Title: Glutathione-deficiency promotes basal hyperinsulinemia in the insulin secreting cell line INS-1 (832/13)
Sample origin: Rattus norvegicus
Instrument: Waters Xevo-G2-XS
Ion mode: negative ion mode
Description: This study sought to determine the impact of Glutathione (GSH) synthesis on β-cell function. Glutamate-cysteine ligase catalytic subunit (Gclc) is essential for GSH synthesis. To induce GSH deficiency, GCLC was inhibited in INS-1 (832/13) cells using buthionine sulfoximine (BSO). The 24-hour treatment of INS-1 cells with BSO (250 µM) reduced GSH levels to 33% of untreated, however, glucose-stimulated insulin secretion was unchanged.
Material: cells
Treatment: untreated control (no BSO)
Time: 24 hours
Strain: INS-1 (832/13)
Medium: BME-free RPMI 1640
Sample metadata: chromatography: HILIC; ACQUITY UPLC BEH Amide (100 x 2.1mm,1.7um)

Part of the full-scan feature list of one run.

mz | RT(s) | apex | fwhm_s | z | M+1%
282.257 | 4 | 6.2e3 | 2 | - | -
269.249 | 8 | 6.3e3 | 2 | - | -
256.962 | 9 | 3.8e4 | 2 | - | -
269.249 | 10 | 6.9e3 | 12 | - | -
305.084 | 12 | 8.9e3 | 3 | 1 | 23
269.253 | 13 | 6.1e3 | 5 | - | -
221.031 | 16 | 5.9e3 | 3 | 1 | 20
256.240 | 17 | 3.2e4 | 4 | - | -
234.926 | 17 | 8.9e3 | 13 | - | -
278.941 | 18 | 7.2e3 | 4 | - | -
323.223 | 19 | 8.4e3 | 19 | 1 | 22
232.928 | 20 | 7.9e4 | 4 | - | -
221.034 | 20 | 5.7e3 | 3 | - | -
278.944 | 21 | 7.3e3 | 7 | - | -
398.940 | 21 | 6.4e4 | 2 | 1 | 5
387.160 | 21 | 5.0e4 | 2 | - | -
498.933 | 21 | 5.9e3 | 1 | - | -
234.926 | 21 | 8.4e3 | 10 | - | -
98.950 | 22 | 1.6e4 | 2 | - | -
433.143 | 22 | 9.1e3 | 1 | - | -
100.947 | 22 | 5.8e3 | 1 | - | -
231.035 | 22 | 2.5e4 | 1 | - | -
441.208 | 22 | 1.1e4 | 2 | 1 | 27
221.031 | 22 | 5.5e3 | 5 | - | -
361.147 | 23 | 5.5e3 | 2 | - | -
203.004 | 23 | 1.8e4 | 2 | 1 | 9
478.202 | 23 | 8.3e3 | 2 | - | -
168.990 | 23 | 7.7e3 | 2 | - | -
347.317 | 23 | 3.9e4 | 1 | - | -
324.976 | 23 | 2.7e4 | 1 | - | -
369.330 | 23 | 1.9e4 | 1 | - | -
455.190 | 23 | 1.3e4 | 2 | 1 | 23
377.274 | 23 | 1.1e4 | 2 | 1 | 19
433.217 | 23 | 7.6e3 | 2 | 1 | 27
421.608 | 24 | 6.6e4 | 2 | - | -
226.021 | 24 | 5.3e4 | 2 | - | -
377.072 | 24 | 2.9e4 | 2 | 1 | 18
349.244 | 24 | 2.4e4 | 2 | 1 | 17
503.232 | 24 | 1.5e4 | 2 | 1 | 27
335.229 | 24 | 1.2e4 | 2 | - | -
147.046 | 24 | 1.2e4 | 1 | - | -
489.217 | 24 | 1.1e4 | 1 | - | -
201.025 | 24 | 8.9e3 | 2 | - | -
375.260 | 24 | 7.9e3 | 2 | - | -
506.207 | 24 | 6.4e3 | 2 | - | -
107.050 | 24 | 6.2e4 | 2 | 1 | 6
227.004 | 24 | 5.9e4 | 2 | 1 | 10
307.199 | 24 | 5.9e4 | 1 | 1 | 15
187.258 | 24 | 5.7e4 | 2 | - | -
422.610 | 24 | 5.6e4 | 1 | - | -
321.213 | 24 | 5.2e4 | 1 | 1 | 15
222.079 | 24 | 3.0e4 | 2 | - | -
351.225 | 24 | 2.3e4 | 2 | 1 | 18
631.227 | 24 | 6.0e3 | 1 | - | -
404.223 | 24 | 2.9e4 | 2 | 1 | 24
323.193 | 24 | 2.4e4 | 1 | 1 | 16
533.295 | 24 | 1.2e4 | 2 | - | -
661.444 | 24 | 1.2e4 | 1 | 1 | 49
79.957 | 24 | 7.2e3 | 2 | - | -
466.710 | 25 | 6.6e4 | 1 | - | -
468.309 | 25 | 4.6e4 | 2 | - | -
265.446 | 25 | 3.9e4 | 1 | - | -
96.961 | 25 | 2.2e4 | 2 | - | -
451.313 | 25 | 1.4e4 | 2 | 1 | 26
547.311 | 25 | 1.3e4 | 2 | 1 | 33
550.284 | 25 | 7.6e3 | 2 | 1 | 36
449.302 | 25 | 5.9e3 | 3 | - | -
505.300 | 25 | 5.8e3 | 2 | 1 | 20
457.253 | 25 | 6.7e4 | 2 | 1 | 28
367.230 | 25 | 4.1e4 | 3 | 1 | 19
555.290 | 25 | 1.7e4 | 2 | - | -
541.272 | 25 | 1.5e4 | 2 | - | -
441.223 | 25 | 8.4e3 | 2 | - | -
461.276 | 25 | 5.2e3 | 2 | - | -
439.276 | 25 | 1.7e4 | 1 | 1 | 22
183.008 | 25 | 1.4e4 | 1 | - | -
328.993 | 25 | 1.1e4 | 2 | - | -
453.293 | 25 | 8.5e3 | 2 | - | -
558.264 | 25 | 8.4e3 | 2 | 1 | 29
209.087 | 26 | 3.2e4 | 2 | - | -
479.287 | 26 | 2.0e4 | 4 | 1 | 27
411.247 | 26 | 1.4e4 | 2 | 1 | 23
156.013 | 26 | 8.0e3 | 3 | - | -
459.234 | 26 | 2.3e4 | 1 | - | -
263.133 | 26 | 1.7e4 | 2 | - | -
314.976 | 26 | 1.2e4 | 2 | - | -
182.012 | 26 | 7.2e3 | 2 | - | -
242.015 | 26 | 6.0e3 | 2 | - | -
270.029 | 26 | 2.0e4 | 2 | - | -
195.071 | 26 | 8.9e3 | 2 | - | -
229.020 | 26 | 8.4e3 | 2 | - | -
212.496 | 26 | 6.8e3 | 2 | - | -
497.319 | 26 | 5.8e3 | 1 | - | -
278.941 | 26 | 5.4e3 | 2 | - | -
469.289 | 27 | 6.4e4 | 1 | 1 | 22
126.906 | 27 | 4.3e4 | 2 | - | -
340.542 | 27 | 4.3e4 | 2 | - | -
365.143 | 27 | 4.3e4 | 4 | 1 | 21
483.306 | 27 | 1.3e4 | 3 | 1 | 25
424.183 | 27 | 5.4e3 | 2 | - | -
495.339 | 27 | 5.2e3 | 2 | - | -
687.380 | 27 | 2.9e4 | 2 | 1 | 39
346.044 | 27 | 2.6e4 | 2 | - | -
213.965 | 27 | 1.6e4 | 2 | - | -
236.095 | 27 | 1.0e4 | 1 | - | -
455.271 | 27 | 8.1e3 | 2 | - | -
359.148 | 27 | 6.6e3 | 2 | 1 | 21
597.396 | 27 | 5.2e3 | 2 | - | -
417.214 | 27 | 7.9e4 | 2 | 1 | 22
673.366 | 27 | 6.3e4 | 2 | 1 | 36
407.192 | 27 | 5.4e4 | 2 | 1 | 19
327.517 | 27 | 5.2e4 | 2 | - | -
249.151 | 27 | 2.6e4 | 1 | - | -
346.040 | 27 | 2.5e4 | 3 | - | -
489.280 | 27 | 2.4e4 | 2 | 1 | 29
328.704 | 27 | 2.1e4 | 1 | - | -
329.707 | 27 | 1.8e4 | 2 | - | -
329.826 | 27 | 1.4e4 | 2 | - | -
410.165 | 27 | 7.9e3 | 2 | - | -
252.804 | 27 | 7.6e3 | 2 | - | -
527.329 | 27 | 6.3e3 | 2 | - | -
431.231 | 27 | 6.3e3 | 2 | - | -
659.348 | 27 | 7.9e4 | 2 | 1 | 35
481.301 | 27 | 6.6e4 | 3 | 1 | 27
393.174 | 27 | 6.4e4 | 2 | 1 | 18
513.315 | 27 | 4.2e4 | 2 | 1 | 17
119.050 | 27 | 3.0e4 | 2 | 1 | 8
403.201 | 27 | 1.2e4 | 2 | - | -
330.717 | 27 | 1.2e4 | 2 | - | -
239.074 | 27 | 9.6e3 | 2 | - | -
277.148 | 27 | 8.4e3 | 3 | - | -
167.039 | 27 | 7.7e3 | 3 | - | -
170.005 | 27 | 7.1e3 | 3 | - | -
476.269 | 27 | 7.1e3 | 2 | 1 | 40
225.061 | 27 | 6.3e3 | 2 | - | -
345.135 | 27 | 5.7e3 | 3 | - | -
645.329 | 28 | 6.0e4 | 1 | 1 | 33
197.030 | 28 | 5.4e4 | 2 | - | -
230.015 | 28 | 4.7e4 | 2 | - | -
298.330 | 28 | 4.3e4 | 2 | - | -
631.315 | 28 | 2.4e4 | 1 | - | -
272.120 | 28 | 1.3e4 | 3 | 2 | 27
351.164 | 28 | 7.8e3 | 2 | 1 | 23
279.166 | 28 | 6.8e3 | 3 | - | -
277.145 | 28 | 6.6e3 | 2 | - | -
396.149 | 28 | 6.1e3 | 2 | - | -
499.299 | 28 | 5.7e3 | 2 | - | -
485.283 | 28 | 6.6e4 | 2 | 1 | 21
312.501 | 28 | 6.3e4 | 2 | - | -
298.473 | 28 | 4.0e4 | 2 | - | -
379.159 | 28 | 3.4e4 | 2 | 1 | 19
1173.774 | 28 | 3.0e4 | 2 | 1 | 75
337.187 | 28 | 2.8e4 | 3 | 1 | 17
299.329 | 28 | 1.7e4 | 1 | - | -
1197.768 | 28 | 9.9e3 | 2 | 1 | 79
1189.767 | 28 | 9.7e3 | 2 | 1 | 73
937.590 | 28 | 3.0e4 | 2 | 1 | 58
969.620 | 28 | 2.8e4 | 2 | 1 | 60
269.088 | 28 | 2.7e4 | 2 | - | -
287.146 | 28 | 2.4e4 | 2 | 2 | 31
240.000 | 28 | 7.7e3 | 1 | - | -
617.300 | 28 | 6.5e3 | 2 | - | -
641.095 | 28 | 6.2e3 | 2 | - | -
913.592 | 29 | 6.6e4 | 1 | 1 | 51
491.343 | 29 | 3.8e4 | 2 | 1 | 39
564.346 | 29 | 3.1e4 | 1 | 1 | 32
557.341 | 29 | 2.4e4 | 1 | 1 | 29
433.267 | 29 | 2.1e4 | 2 | - | -
867.540 | 29 | 1.5e4 | 2 | 1 | 48
987.627 | 29 | 1.3e4 | 2 | - | -
869.550 | 29 | 9.4e3 | 2 | 1 | 42
1135.713 | 29 | 9.2e3 | 2 | 1 | 65
1133.704 | 29 | 7.9e3 | 2 | 1 | 69
895.564 | 29 | 7.2e3 | 2 | - | -
543.057 | 29 | 7.2e3 | 2 | - | -
961.612 | 29 | 6.7e3 | 1 | 1 | 60
409.315 | 29 | 6.2e3 | 1 | - | -
985.616 | 29 | 5.3e3 | 1 | - | -
353.185 | 29 | 3.7e4 | 2 | 1 | 19
255.071 | 29 | 2.9e4 | 2 | - | -
112.986 | 29 | 2.0e4 | 2 | - | -
280.135 | 29 | 1.5e4 | 3 | - | -
711.451 | 29 | 1.4e4 | 2 | 1 | 42
843.536 | 29 | 1.2e4 | 2 | - | -
839.506 | 29 | 9.4e3 | 1 | - | -
841.520 | 29 | 8.9e3 | 2 | 1 | 43
461.056 | 29 | 7.3e3 | 1 | - | -
234.923 | 29 | 6.4e3 | 4 | - | -
459.333 | 29 | 6.1e3 | 1 | - | -
369.197 | 29 | 5.4e3 | 1 | - | -
309.155 | 29 | 5.6e4 | 2 | 1 | 17
387.037 | 29 | 4.1e4 | 2 | - | -
529.307 | 29 | 3.9e4 | 2 | 1 | 23
256.962 | 29 | 2.3e4 | 4 | - | -
788.980 | 29 | 1.3e4 | 2 | - | -
819.537 | 29 | 9.2e3 | 2 | 1 | 47
859.540 | 29 | 7.8e3 | 2 | 1 | 55
821.548 | 29 | 7.7e3 | 2 | 1 | 45
548.069 | 29 | 7.4e3 | 1 | - | -
305.035 | 30 | 4.1e4 | 2 | 1 | 18
